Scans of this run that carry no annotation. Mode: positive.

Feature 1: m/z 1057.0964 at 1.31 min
85.8892, 217 / 136.0728, 407 / 137.1689, 92 / 236.2965, 125 / 414.8370, 125 /
460.7415, 106 / 465.2081, 106 / 474.8562, 171 / 582.7939, 74 / 615.6772, 176 /
685.4326, 245 / 703.1738, 148 / 709.7175, 139 / 765.0012, 148 / 813.7168, 111 /
832.6693, 153 / 905.6888, 134 / 922.0118, 227 / 924.9331, 88 / 934.0227, 143 /
943.9938, 999 / 944.9810, 180 / 945.3891, 88 / 945.4380, 92 / 946.0134, 97 /
949.1747, 97 / 952.5748, 130 / 993.9627, 134

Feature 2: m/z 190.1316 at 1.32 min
75.0699, 383 / 101.9694, 404 / 102.9303, 330 / 108.9400, 500 / 114.0934, 999 /
114.8790, 74 / 115.0967, 361 / 119.9729, 478 / 134.9402, 383 / 137.0663, 478 /
155.8910, 478 / 164.9321, 414

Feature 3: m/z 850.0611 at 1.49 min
133.9826, 433 / 152.8866, 333 / 209.1679, 55 / 221.0814, 488 / 259.9217, 466 /
334.8810, 666 / 404.8732, 355 / 479.7354, 522 / 503.9218, 400 / 515.9486, 255 /
539.2902, 255 / 591.9400, 377 / 591.9981, 411 / 592.6326, 300 / 627.9214, 211 /
629.1040, 322 / 675.6153, 278 / 695.9837, 189 / 699.0272, 300 / 699.5851, 333 /
767.1063, 311 / 807.9948, 999 / 808.9827, 500 / 809.2670, 322

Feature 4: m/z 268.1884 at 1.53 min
121.0668, 999 / 121.0875, 472 / 133.0604, 505 / 149.1348, 351 / 162.9752, 263 /
175.9823, 395 / 178.0212, 154 / 211.1140, 483

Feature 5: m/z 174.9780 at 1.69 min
114.0943, 569 / 138.9520, 999 / 139.9615, 344 / 148.0187, 387 / 152.0410, 440 /
156.9612, 354 / 157.9636, 644 / 174.9742, 709

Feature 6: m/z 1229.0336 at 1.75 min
204.0657, 568 / 264.8705, 86 / 309.2618, 586 / 400.8306, 551 / 560.7938, 603 /
680.4611, 568 / 687.9318, 414 / 738.0012, 345 / 740.9129, 207 / 790.7076, 551 /
797.7751, 414 / 825.0781, 827 / 844.8789, 431 / 852.9743, 414 / 872.9521, 189 /
872.9992, 689 / 873.9580, 362 / 975.9063, 775 / 987.4865, 586 / 1029.8032, 534 /
1049.8204, 999 / 1097.0050, 534 / 1097.9910, 517 / 1110.7960, 258 / 1113.4509, 517 /
1224.4325, 224

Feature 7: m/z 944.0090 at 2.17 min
107.9619, 867 / 301.2019, 509 / 361.1604, 170 / 441.8395, 585 / 487.1356, 245 /
633.0392, 754 / 634.8131, 679 / 721.7202, 452 / 734.6205, 622 / 748.8111, 641 /
770.7161, 490 / 942.0401, 433 / 944.0108, 999

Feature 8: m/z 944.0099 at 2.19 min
106.0287, 944 / 158.9628, 581 / 246.0449, 91 / 351.8521, 636 / 422.2154, 454 /
467.7750, 708 / 498.4858, 908 / 499.7842, 726 / 593.7816, 726 / 596.7485, 381 /
625.8485, 636 / 674.0023, 454 / 675.8845, 399 / 676.6401, 436 / 676.9974, 236 /
724.9048, 999 / 725.3711, 690 / 790.5900, 363 / 887.3120, 381 / 903.4632, 581

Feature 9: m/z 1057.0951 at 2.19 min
136.0714, 437 / 137.0758, 269 / 206.2179, 299 / 356.8462, 185 / 377.0083, 155 /
388.8714, 227 / 469.7357, 233 / 487.9088, 144 / 532.7608, 299 / 582.9436, 174 /
658.7128, 269 / 662.9850, 132 / 737.8389, 215 / 754.5731, 227 / 762.2411, 161 /
818.7559, 281 / 818.8527, 329 / 829.9274, 161 / 840.8110, 180 / 888.7116, 197 /
896.2152, 168 / 943.9868, 999 / 944.1057, 209 / 944.4297, 197 / 944.9069, 138 /
944.9976, 275 / 945.9779, 215 / 1041.0042, 161

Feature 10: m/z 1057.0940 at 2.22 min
116.1156, 200 / 136.0722, 366 / 300.9190, 171 / 319.9156, 125 / 517.7683, 158 /
525.1492, 283 / 656.9780, 112 / 657.9731, 112 / 694.7041, 133 / 733.7314, 71 /
743.6630, 158 / 786.2711, 71 / 843.6944, 137 / 862.7512, 121 / 893.7097, 75 /
903.8174, 100 / 943.7155, 200 / 943.9837, 999 / 944.9821, 279 / 945.0118, 212 /
945.0209, 229 / 945.9693, 137 / 946.0464, 75 / 992.3470, 83 / 995.9491, 75 /
1005.9674, 146 / 1020.2654, 137 / 1032.8661, 42

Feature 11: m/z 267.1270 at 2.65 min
60.9924, 136 / 95.0683, 230 / 96.0684, 261 / 121.0400, 999 / 122.0377, 279 /
123.0093, 105 / 123.0490, 93 / 133.0743, 366 / 146.0882, 186 / 147.0979, 261 /
148.1037, 130 / 152.9433, 248

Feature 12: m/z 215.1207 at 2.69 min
55.9767, 239 / 92.8976, 147 / 96.0039, 299 / 102.9284, 282 / 120.9648, 239 /
134.9681, 250 / 155.8986, 152 / 156.0627, 261 / 170.0831, 320 / 174.0811, 195 /
180.0798, 233 / 181.0723, 190 / 182.0817, 869 / 182.8735, 109 / 183.0863, 195 /
195.0906, 847 / 195.1134, 54 / 196.0947, 174 / 197.1054, 999 / 198.0406, 185 /
198.1036, 255 / 198.1387, 261

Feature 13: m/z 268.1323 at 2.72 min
53.9275, 159 / 62.9397, 174 / 63.9607, 122 / 68.9903, 107 / 81.8864, 144 /
94.0309, 67 / 95.0623, 553 / 106.0615, 134 / 121.0407, 999 / 121.0655, 101 /
130.0607, 232 / 132.0662, 238 / 138.9650, 116 / 145.0794, 162 / 146.0976, 140 /
147.0894, 339 / 148.0956, 140 / 168.0060, 140 / 173.0742, 82 / 174.9856, 137 /
176.9022, 125 / 178.9198, 73 / 201.9444, 119 / 208.0883, 95

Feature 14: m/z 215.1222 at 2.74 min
115.0520, 234 / 115.9225, 102 / 120.9539, 185 / 135.8575, 166 / 136.0733, 190 /
148.8822, 58 / 152.0511, 195 / 154.0550, 210 / 154.0973, 39 / 158.0157, 195 /
167.0761, 224 / 167.9262, 166 / 168.0784, 175 / 169.1276, 210 / 170.2009, 210 /
178.0690, 112 / 180.0719, 171 / 180.0905, 214 / 181.0767, 999 / 182.0838, 614 /
183.0855, 200 / 185.0169, 180 / 195.0922, 400 / 196.0989, 239 / 197.1083, 867 /
198.1086, 244 / 200.7866, 58

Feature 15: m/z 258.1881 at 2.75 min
73.8866, 307 / 75.9330, 268 / 77.9845, 385 / 81.0637, 220 / 111.9163, 110 /
121.0612, 338 / 134.0840, 181 / 135.0792, 291 / 138.0002, 94 / 142.0770, 362 /
143.0561, 354 / 147.0805, 834 / 158.0757, 417 / 159.0858, 401 / 160.0814, 307 /
161.0423, 291 / 170.0659, 409 / 171.0757, 330 / 183.1052, 362 / 184.9167, 307 /
188.1023, 299 / 203.1144, 299 / 213.1220, 999 / 213.1519, 87 / 214.1235, 275 /
215.1440, 260 / 241.1555, 244

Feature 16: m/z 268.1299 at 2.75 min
51.9251, 132 / 66.9312, 123 / 67.9233, 135 / 76.9265, 57 / 94.0329, 123 /
95.0591, 290 / 116.1091, 91 / 116.9276, 123 / 117.0654, 139 / 119.0810, 113 /
120.9167, 101 / 121.0391, 999 / 131.0592, 120 / 132.0726, 259 / 133.0769, 142 /
135.0699, 132 / 142.9680, 173 / 145.0699, 135 / 146.0784, 72 / 146.0953, 186 /
147.0925, 492 / 148.0927, 148 / 152.9851, 57 / 159.0833, 95 / 165.0730, 107 /
225.1453, 148 / 248.9443, 66

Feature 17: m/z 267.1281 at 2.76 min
49.9929, 221 / 59.9508, 174 / 66.9329, 151 / 109.9521, 221 / 114.9090, 170 /
120.9692, 155 / 121.0408, 999 / 121.0787, 42 / 121.1072, 57 / 122.0355, 189 /
122.0904, 250 / 123.0247, 113 / 123.0423, 179 / 127.0460, 217 / 130.0654, 283 /
131.0665, 240 / 132.0686, 410 / 137.9230, 207 / 146.0845, 523 / 147.0302, 278 /
147.0591, 207 / 147.0931, 523 / 148.0747, 170 / 165.0858, 71 / 173.0691, 155 /
177.0242, 155

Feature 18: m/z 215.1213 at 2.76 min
136.0734, 97 / 136.1128, 115 / 141.0540, 97 / 153.8504, 110 / 155.0566, 90 /
157.0739, 99 / 159.8322, 120 / 165.0551, 99 / 167.8359, 97 / 168.0758, 85 /
169.0784, 87 / 170.0633, 104 / 176.9262, 94 / 177.0718, 76 / 180.0779, 239 /
181.0786, 180 / 181.8872, 110 / 182.0349, 110 / 182.0833, 999 / 183.0864, 110 /
194.0862, 83 / 195.0607, 122 / 195.0941, 502 / 196.0384, 117 / 196.0971, 232 /
197.0756, 122 / 197.1051, 962 / 198.1100, 177

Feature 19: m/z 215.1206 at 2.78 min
55.0116, 38 / 91.9314, 44 / 103.9243, 52 / 104.9565, 45 / 115.0520, 47 /
118.0602, 52 / 118.9658, 42 / 120.9583, 49 / 130.8974, 44 / 132.0663, 39 /
135.0074, 39 / 139.9075, 40 / 152.0633, 39 / 158.0857, 42 / 165.0371, 41 /
168.0835, 92 / 178.9092, 49 / 180.0811, 235 / 180.9382, 40 / 181.0746, 519 /
182.0836, 717 / 183.0028, 50 / 183.0874, 131 / 195.0901, 455 / 196.0935, 76 /
197.1071, 999 / 198.1115, 60 / 199.1261, 42

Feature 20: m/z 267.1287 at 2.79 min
95.0632, 159 / 98.1315, 82 / 106.0653, 78 / 115.0541, 83 / 119.0874, 89 /
121.0397, 999 / 122.0462, 78 / 123.1218, 65 / 130.0699, 83 / 131.0710, 87 /
132.0703, 289 / 133.0742, 178 / 135.0884, 72 / 139.1646, 93 / 144.0528, 76 /
147.0923, 365 / 148.0963, 80 / 150.9682, 109 / 161.0624, 74

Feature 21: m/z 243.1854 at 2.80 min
102.0905, 999 / 102.1123, 582 / 103.0941, 395 / 123.1149, 538 / 128.1023, 527 /
134.9774, 538 / 167.0735, 274 / 184.1705, 274 / 196.1156, 450 / 197.2516, 55 /
202.0322, 340 / 202.1142, 527

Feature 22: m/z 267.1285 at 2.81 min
55.9559, 68 / 57.0014, 50 / 70.9531, 83 / 91.0518, 62 / 94.0290, 52 /
95.0616, 119 / 101.9675, 70 / 102.1022, 47 / 107.0847, 56 / 119.8336, 50 /
120.0799, 60 / 121.0401, 999 / 122.0409, 61 / 130.0653, 54 / 131.0635, 54 /
132.0656, 198 / 133.0811, 71 / 134.0633, 55 / 139.1153, 50 / 145.0770, 51 /
146.0880, 56 / 147.0920, 176 / 148.0982, 56 / 150.9095, 52 / 155.9981, 54 /
158.0532, 48 / 167.8771, 57 / 202.9555, 80

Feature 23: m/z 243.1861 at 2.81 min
47.0527, 260 / 51.8950, 189 / 52.9122, 189 / 95.0891, 147 / 101.0231, 176 /
102.0914, 999 / 103.0964, 239 / 105.0697, 151 / 110.1045, 185 / 122.9827, 134 /
123.1165, 168 / 124.1186, 260 / 137.0968, 206 / 154.9954, 185 / 157.1861, 130 /
194.9467, 222

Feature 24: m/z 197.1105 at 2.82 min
81.0709, 134 / 108.9588, 302 / 128.0598, 411 / 128.9532, 344 / 134.9681, 428 /
138.1241, 411 / 138.9487, 327 / 142.0485, 344 / 153.9540, 193 / 168.9180, 411 /
174.9725, 118 / 178.0690, 269 / 180.0745, 277 / 181.0690, 344 / 182.0841, 999 /
183.0890, 453 / 193.0755, 361 / 194.9745, 285 / 195.0921, 520

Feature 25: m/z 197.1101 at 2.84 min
115.0563, 306 / 120.9504, 320 / 132.0704, 320 / 138.0936, 197 / 138.9446, 143 /
138.9524, 184 / 138.9615, 353 / 140.9618, 231 / 141.0870, 313 / 148.8360, 129 /
149.0473, 360 / 154.0726, 197 / 155.0698, 299 / 166.0179, 394 / 180.0792, 435 /
180.9274, 258 / 181.0754, 768 / 181.1095, 211 / 182.0849, 612 / 183.0958, 320 /
194.0889, 238 / 195.0876, 999 / 197.1069, 143

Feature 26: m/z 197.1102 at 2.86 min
59.9323, 174 / 88.9372, 174 / 93.0569, 156 / 100.8612, 160 / 104.0481, 238 /
117.0460, 151 / 118.9225, 110 / 144.0863, 183 / 151.1786, 101 / 153.0614, 202 /
154.0739, 289 / 155.0525, 170 / 156.9618, 156 / 159.9883, 225 / 166.0641, 220 /
167.0736, 183 / 168.0732, 215 / 169.0730, 147 / 170.0918, 188 / 176.1091, 238 /
179.0690, 243 / 180.0746, 325 / 181.0753, 999 / 181.8228, 197 / 182.0827, 990 /
185.1360, 147 / 193.0866, 206 / 195.0888, 495

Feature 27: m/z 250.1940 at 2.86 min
101.0251, 297 / 102.0922, 381 / 116.1051, 305 / 123.1152, 290 / 130.9817, 198 /
138.9604, 267 / 142.1197, 267 / 145.0495, 999 / 171.0969, 343 / 181.8604, 328 /
196.9220, 206 / 198.9240, 114 / 202.1045, 259 / 208.9162, 313 / 216.9431, 412 /
234.9496, 267

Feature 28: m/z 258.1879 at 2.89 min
84.8724, 278 / 98.9792, 199 / 101.9516, 240 / 102.0883, 305 / 116.9772, 250 /
121.0613, 199 / 123.1199, 204 / 127.0394, 231 / 145.0432, 324 / 147.0782, 680 /
148.0775, 328 / 165.9950, 245 / 169.0993, 245 / 170.2140, 213 / 171.0512, 213 /
173.1015, 250 / 179.0639, 250 / 180.0880, 250 / 184.1665, 222 / 196.1269, 236 /
198.1178, 333 / 198.9270, 213 / 200.1274, 208 / 202.1062, 550 / 213.1279, 999 /
216.1321, 222 / 217.1222, 208 / 258.1852, 236

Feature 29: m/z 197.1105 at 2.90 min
69.9226, 161 / 90.0085, 143 / 97.9995, 166 / 102.0481, 152 / 115.0543, 169 /
116.9794, 152 / 128.0554, 181 / 130.0668, 149 / 132.0889, 126 / 143.0586, 126 /
149.0475, 237 / 153.0689, 111 / 153.9098, 108 / 154.0677, 240 / 155.0799, 257 /
156.0679, 108 / 165.0584, 120 / 171.0460, 123 / 178.8270, 129 / 180.0785, 280 /
180.9920, 129 / 181.0752, 999 / 182.0833, 654 / 183.0677, 105 / 183.0924, 257 /
193.0785, 102 / 195.0911, 555 / 197.1080, 570

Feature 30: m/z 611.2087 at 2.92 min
129.0551, 428 / 149.0524, 540 / 153.0098, 102 / 162.0885, 51 / 165.0322, 418 /
177.0494, 408 / 195.0370, 479 / 216.2199, 204 / 230.9280, 112 / 263.0535, 316 /
273.0766, 265 / 282.0123, 398 / 283.1130, 459 / 291.3193, 224 / 303.0807, 999 /
304.0882, 367 / 320.1577, 550 / 357.2151, 357 / 371.1308, 285 / 395.1255, 408 /
413.1089, 275 / 427.8084, 408 / 455.9448, 357 / 464.9689, 153 / 549.0967, 133

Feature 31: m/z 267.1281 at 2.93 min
86.8994, 44 / 88.9090, 42 / 93.0473, 49 / 95.0595, 102 / 106.0635, 54 /
106.9673, 54 / 117.1256, 44 / 120.8751, 47 / 121.0392, 999 / 122.0441, 129 /
127.0976, 45 / 130.0903, 60 / 131.0249, 66 / 131.0613, 54 / 131.0702, 51 /
132.0670, 340 / 133.0819, 55 / 145.0770, 43 / 146.0842, 49 / 147.0893, 343 /
147.1918, 48 / 148.0775, 50 / 150.9462, 64 / 159.0757, 50 / 171.1082, 42 /
202.0972, 49 / 223.1696, 51 / 248.0375, 50

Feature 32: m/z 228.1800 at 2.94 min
116.1090, 999 / 128.9645, 366 / 168.0732, 366

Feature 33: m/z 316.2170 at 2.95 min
47.0390, 100 / 77.0714, 205 / 87.0478, 128 / 101.0191, 134 / 101.9574, 126 /
102.0929, 999 / 103.0900, 146 / 115.0383, 300 / 121.0961, 103 / 123.1166, 331 /
124.1303, 121 / 125.1262, 164 / 126.0116, 108 / 126.0496, 98 / 128.1140, 262 /
133.0468, 100 / 135.1212, 134 / 141.1177, 118 / 145.0498, 98 / 151.9405, 100 /
152.9456, 121 / 166.0280, 105 / 188.0558, 100 / 200.8683, 113 / 202.1057, 126 /
203.1085, 103 / 233.8433, 105 / 272.0772, 100

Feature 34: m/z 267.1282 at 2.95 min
61.0312, 85 / 73.1067, 62 / 95.0629, 159 / 96.0624, 59 / 97.0363, 82 /
98.0979, 65 / 105.0697, 62 / 113.9625, 59 / 120.0821, 71 / 121.0400, 999 /
122.0384, 265 / 130.0688, 69 / 131.0659, 149 / 132.0692, 355 / 133.0672, 62 /
135.0051, 72 / 139.1129, 75 / 145.0761, 72 / 146.0863, 75 / 147.0912, 663 /
239.9391, 69

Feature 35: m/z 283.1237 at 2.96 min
95.0623, 278 / 99.0444, 139 / 102.0918, 132 / 104.9677, 125 / 121.0410, 999 /
121.0786, 42 / 122.0375, 101 / 123.0069, 59 / 123.1062, 166 / 126.0541, 163 /
134.9773, 163 / 135.0860, 146 / 145.0495, 153 / 163.0850, 170 / 171.0951, 90 /
178.0768, 125 / 186.8758, 156 / 202.1057, 173 / 233.7672, 114 / 240.1457, 135

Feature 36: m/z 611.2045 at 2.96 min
80.8738, 213 / 97.9757, 258 / 111.0378, 335 / 117.0330, 239 / 129.0571, 284 /
153.0167, 316 / 153.0366, 122 / 154.0231, 309 / 175.0040, 297 / 177.0558, 251 /
195.0327, 361 / 202.1028, 561 / 209.1261, 213 / 224.1398, 226 / 231.0456, 193 /
298.3518, 245 / 303.0924, 999 / 304.0949, 148 / 305.1005, 174 / 306.9349, 148 /
313.9977, 193 / 327.0830, 303 / 328.2056, 142 / 357.1016, 361 / 417.8587, 206 /
424.7750, 251 / 465.1397, 174 / 489.1403, 245

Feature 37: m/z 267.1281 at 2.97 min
93.0538, 33 / 95.0623, 150 / 96.0624, 46 / 106.0695, 49 / 118.0644, 48 /
121.0400, 999 / 122.0416, 129 / 131.0674, 38 / 132.0679, 137 / 145.0737, 78 /
146.0828, 39 / 147.0903, 215 / 173.0689, 42

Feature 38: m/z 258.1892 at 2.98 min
102.0921, 113 / 103.1405, 96 / 117.0674, 113 / 121.0611, 103 / 123.1107, 127 /
128.0610, 120 / 131.0502, 101 / 132.0589, 108 / 144.0579, 113 / 145.0506, 122 /
145.0698, 117 / 147.0810, 314 / 148.0667, 122 / 154.8888, 115 / 159.0835, 259 /
171.0785, 383 / 172.0780, 117 / 173.0951, 218 / 181.0934, 108 / 187.1153, 110 /
198.0154, 105 / 198.1218, 115 / 202.1156, 230 / 208.7607, 108 / 212.8351, 146 /
213.1261, 999 / 215.1426, 431 / 216.1458, 113

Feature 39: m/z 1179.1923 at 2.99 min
159.0781, 163 / 171.0769, 163 / 192.8708, 151 / 225.1033, 175 / 255.2165, 219 /
257.8784, 147 / 258.1832, 999 / 259.1969, 147 / 260.0082, 40 / 260.1911, 155 /
260.8851, 123 / 542.9289, 175 / 545.8265, 76 / 634.1859, 115 / 670.7557, 84 /
696.9025, 88 / 720.8749, 203 / 727.7687, 135 / 754.7695, 195 / 796.9315, 107 /
805.0597, 48 / 808.9553, 115 / 820.0031, 92 / 820.0828, 72 / 845.6132, 56 /
967.1957, 92 / 1004.9810, 159 / 1122.9474, 84

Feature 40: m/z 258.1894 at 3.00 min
79.0213, 201 / 101.9514, 201 / 102.0964, 460 / 108.0859, 234 / 121.0698, 354 /
123.0510, 218 / 128.0652, 498 / 138.9908, 238 / 142.0768, 201 / 142.9512, 193 /
144.0542, 222 / 145.0520, 288 / 147.0816, 999 / 153.0957, 280 / 156.0551, 206 /
159.0203, 206 / 159.0742, 325 / 171.0248, 218 / 171.0793, 892 / 173.1005, 354 /
183.8976, 259 / 199.1057, 378 / 213.1248, 679 / 213.9223, 230 / 215.1453, 510 /
232.8703, 234 / 241.1615, 243 / 256.1744, 238

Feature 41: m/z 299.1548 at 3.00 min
47.9374, 155 / 71.8950, 163 / 74.0714, 135 / 93.0031, 186 / 99.0464, 246 /
104.9065, 83 / 105.0382, 174 / 106.0368, 151 / 117.0889, 155 / 123.1305, 147 /
135.0444, 999 / 136.0477, 290 / 143.0969, 174 / 145.0468, 491 / 159.0625, 198 /
161.0952, 226 / 194.9743, 147 / 202.1036, 174 / 208.1601, 166 / 227.1414, 147 /
243.7336, 67 / 246.1820, 71 / 285.1924, 99

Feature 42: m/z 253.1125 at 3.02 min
93.0607, 106 / 95.0607, 152 / 101.0271, 83 / 101.9534, 85 / 104.0521, 201 /
105.8853, 89 / 106.0626, 85 / 116.0513, 209 / 117.0653, 97 / 118.9767, 95 /
121.0395, 999 / 122.0434, 213 / 133.0739, 234 / 133.9204, 85 / 136.9360, 83 /
144.0504, 85 / 153.8923, 93 / 166.9886, 79 / 168.0964, 81 / 180.9221, 83 /
198.9154, 75 / 198.9420, 126 / 199.9245, 91 / 200.9304, 132 / 213.1314, 95 /
216.9429, 102 / 218.9410, 79 / 220.0645, 77

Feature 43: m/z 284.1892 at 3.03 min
56.9368, 204 / 87.0181, 217 / 95.1012, 166 / 99.0425, 231 / 101.0191, 217 /
102.0915, 458 / 109.1043, 208 / 110.0940, 236 / 115.0520, 264 / 115.0669, 217 /
121.0436, 190 / 122.0420, 180 / 122.1080, 254 / 123.1172, 199 / 128.1070, 185 /
145.0480, 759 / 146.0527, 213 / 156.1050, 185 / 159.0556, 227 / 161.0725, 227 /
166.0307, 185 / 182.0831, 194 / 184.1018, 217 / 202.1075, 999 / 214.9863, 208 /
227.1445, 194 / 228.1218, 481 / 259.9569, 213

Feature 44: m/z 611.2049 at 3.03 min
47.9002, 247 / 63.9671, 226 / 129.9836, 161 / 137.0571, 269 / 153.0176, 655 /
177.0564, 252 / 179.0290, 210 / 184.9518, 150 / 195.0273, 177 / 219.0278, 156 /
220.0675, 204 / 261.8762, 193 / 271.0573, 188 / 287.0577, 247 / 301.0670, 360 /
303.0824, 999 / 303.1219, 274 / 304.0675, 258 / 304.0782, 177 / 304.0901, 220 /
316.9106, 328 / 328.0867, 210 / 340.0912, 220 / 348.0208, 242 / 369.0930, 210 /
513.7988, 172 / 517.2559, 161 / 553.1468, 161

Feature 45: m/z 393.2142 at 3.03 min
94.9712, 79 / 116.1047, 51 / 117.0330, 177 / 142.1291, 201 / 148.9404, 224 /
149.0230, 196 / 150.9902, 84 / 153.0170, 89 / 158.9301, 196 / 161.9527, 266 /
180.8632, 182 / 184.9843, 149 / 192.0066, 215 / 202.0944, 205 / 212.1794, 210 /
212.8613, 163 / 220.0143, 168 / 228.1295, 238 / 251.0810, 261 / 307.1303, 187 /
325.2557, 243 / 331.1762, 173 / 337.0406, 131 / 339.7976, 93 / 341.3733, 61 /
353.1897, 215 / 389.2246, 107 / 393.2148, 999

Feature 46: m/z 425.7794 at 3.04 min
55.9514, 207 / 72.9146, 176 / 94.0714, 191 / 101.0291, 176 / 102.0880, 160 /
123.1165, 340 / 143.0941, 187 / 145.0522, 308 / 156.1050, 222 / 162.0769, 183 /
183.2317, 164 / 184.1331, 574 / 202.1062, 999 / 228.1225, 343 / 245.1559, 176 /
253.0464, 242 / 256.1682, 176 / 263.0047, 203 / 284.1862, 195 / 285.1855, 207 /
295.1975, 148 / 297.6956, 156 / 309.2197, 187 / 311.1968, 176 / 312.1947, 176 /
345.0531, 156 / 364.2455, 172 / 403.2169, 176

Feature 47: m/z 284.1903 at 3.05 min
93.0108, 130 / 95.0857, 121 / 98.0585, 100 / 99.0436, 278 / 100.0512, 121 /
100.9151, 85 / 101.0191, 139 / 102.0913, 229 / 121.0406, 81 / 123.1185, 112 /
143.0918, 166 / 144.0731, 250 / 145.0499, 999 / 146.0543, 112 / 147.0639, 75 /
168.9800, 97 / 181.0586, 172 / 191.0233, 175 / 197.1370, 130 / 198.0322, 172 /
202.1077, 133 / 202.1397, 133 / 203.1370, 115 / 218.9410, 103 / 227.1506, 133 /
231.8299, 45 / 247.1888, 115

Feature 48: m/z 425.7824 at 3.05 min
110.0974, 266 / 123.1161, 524 / 136.9034, 151 / 143.0965, 173 / 145.0478, 271 /
146.0507, 169 / 162.0769, 404 / 169.9802, 155 / 177.8831, 129 / 184.1345, 999 /
202.1082, 502 / 220.0438, 129 / 241.1338, 138 / 243.1189, 124 / 245.1485, 200 /
246.1532, 200 / 284.1812, 195 / 285.1808, 191 / 286.1779, 173 / 297.6922, 186 /
313.9485, 142 / 320.1324, 169 / 326.2040, 111 / 327.0781, 111 / 367.2582, 146 /
386.1210, 173 / 393.2479, 129 / 395.0576, 191

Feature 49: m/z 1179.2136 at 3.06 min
112.0890, 127 / 132.9892, 168 / 171.9215, 137 / 177.8353, 148 / 191.0866, 172 /
215.1410, 110 / 218.1702, 158 / 258.1846, 999 / 258.2813, 45 / 258.7357, 51 /
258.9663, 93 / 259.1926, 158 / 260.1945, 106 / 330.1520, 89 / 475.3383, 93 /
613.3689, 141 / 777.7599, 134 / 794.8150, 106 / 805.9243, 106 / 826.6393, 106 /
866.8469, 96 / 874.9524, 93 / 897.8304, 79 / 906.6724, 144 / 921.3420, 120 /
998.8893, 113 / 1034.4962, 93

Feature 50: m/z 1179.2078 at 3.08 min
123.9492, 249 / 140.9690, 126 / 162.1074, 212 / 178.1940, 139 / 208.0484, 192 /
214.9894, 135 / 215.1390, 159 / 256.8857, 155 / 258.1860, 999 / 259.0466, 143 /
259.1886, 130 / 260.8661, 135 / 261.0108, 82 / 445.4574, 179 / 455.4729, 122 /
472.4791, 90 / 643.0386, 122 / 663.8466, 130 / 676.6612, 106 / 697.0032, 102 /
723.7536, 94 / 813.9454, 90 / 841.0886, 188 / 871.2011, 163 / 894.1078, 77 /
967.7045, 114 / 990.3974, 94 / 1123.5225, 192

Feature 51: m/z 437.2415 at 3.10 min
145.0509, 859 / 154.0950, 779 / 189.1659, 779 / 198.9663, 599 / 209.1121, 999 /
239.0894, 919 / 247.1516, 679 / 249.1613, 759 / 259.9573, 540 / 262.0763, 699 /
293.0374, 540 / 293.9580, 739 / 310.0397, 500 / 312.8320, 719 / 323.2277, 899 /
327.0786, 759 / 339.2260, 619 / 360.8619, 699

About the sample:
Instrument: maXis
Run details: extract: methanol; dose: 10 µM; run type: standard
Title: NIH Pharmacologically Active Library
